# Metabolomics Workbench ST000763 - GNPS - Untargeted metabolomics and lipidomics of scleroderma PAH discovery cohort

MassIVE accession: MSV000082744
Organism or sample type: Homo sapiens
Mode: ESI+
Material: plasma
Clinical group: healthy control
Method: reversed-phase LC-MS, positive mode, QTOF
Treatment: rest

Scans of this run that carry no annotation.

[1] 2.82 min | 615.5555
mz | INTENSITY
97.103 | 34
111.118 | 32
133.102 | 33
161.131 | 32
179.140 | 31
189.163 | 34
193.161 | 30
245.226 | 160
246.229 | 152
263.237 | 252
264.240 | 268
281.247 | 999
282.252 | 999
299.259 | 282
300.261 | 243
317.269 | 649
318.273 | 650
420.358 | 30
424.388 | 30
562.489 | 203
580.501 | 516
598.514 | 460

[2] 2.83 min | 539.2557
mz | INTENSITY
100.109 | 33
107.053 | 39
117.076 | 9
141.069 | 30
144.057 | 30
159.077 | 249
175.013 | 16
175.020 | 86
184.074 | 90
231.080 | 134
231.093 | 38
253.132 | 40
483.185 | 215
483.205 | 37
537.520 | 39
539.259 | 999

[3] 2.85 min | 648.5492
mz | INTENSITY
59.062 | 10
74.098 | 15
83.089 | 11
100.112 | 168
116.103 | 19
117.109 | 18
118.121 | 8
119.083 | 8
184.072 | 45
219.182 | 7
501.147 | 11
529.258 | 17
531.280 | 23
563.343 | 40
588.315 | 81
588.384 | 99
588.417 | 20
590.456 | 41
613.456 | 74
631.469 | 57
631.507 | 21
648.555 | 999

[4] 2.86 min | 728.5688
mz | INTENSITY
59.066 | 17
100.113 | 47
184.072 | 53
265.144 | 43
437.247 | 20
467.370 | 36
521.404 | 21
539.406 | 15
668.380 | 8
668.406 | 24
669.384 | 108
728.561 | 999

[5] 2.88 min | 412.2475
mz | INTENSITY
55.055 | 37
100.114 | 999
133.067 | 34
412.245 | 814

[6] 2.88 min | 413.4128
mz | INTENSITY
55.057 | 98
83.081 | 24
83.089 | 36
88.115 | 25
100.113 | 999
101.116 | 256
247.061 | 31
314.304 | 117
413.408 | 296

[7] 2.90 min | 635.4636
mz | INTENSITY
59.062 | 15
97.075 | 6
119.090 | 6
335.204 | 6
337.206 | 36
355.216 | 194
535.291 | 7
553.260 | 122
575.380 | 7
618.176 | 18
618.211 | 8
635.459 | 999

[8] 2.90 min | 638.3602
mz | INTENSITY
100.113 | 106
159.080 | 17
175.016 | 5
231.076 | 11
483.196 | 20
526.188 | 10
539.256 | 104
581.244 | 6
582.242 | 19
621.312 | 9
636.316 | 6
638.358 | 999

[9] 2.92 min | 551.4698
mz | INTENSITY
59.067 | 46
81.072 | 72
100.114 | 59
119.079 | 22
119.090 | 66
120.087 | 66
121.091 | 66
133.070 | 69
134.068 | 104
264.135 | 98
309.121 | 106
400.213 | 60
491.284 | 89
497.433 | 45
505.456 | 180
515.437 | 553
533.457 | 999
534.253 | 278
534.285 | 384
534.306 | 139
551.472 | 804

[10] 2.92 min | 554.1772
mz | INTENSITY
73.049 | 21
207.035 | 138
223.061 | 212
266.998 | 213
281.049 | 206
297.091 | 29
341.036 | 62
355.070 | 764
371.099 | 999
419.179 | 46
420.185 | 23
445.125 | 59
537.145 | 58
554.172 | 186

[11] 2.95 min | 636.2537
mz | INTENSITY
100.113 | 355
525.026 | 41
537.214 | 42
551.271 | 56
554.267 | 85
636.249 | 999

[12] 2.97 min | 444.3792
mz | INTENSITY
59.064 | 269
88.117 | 17
100.110 | 89
371.169 | 68
427.313 | 37
444.382 | 999
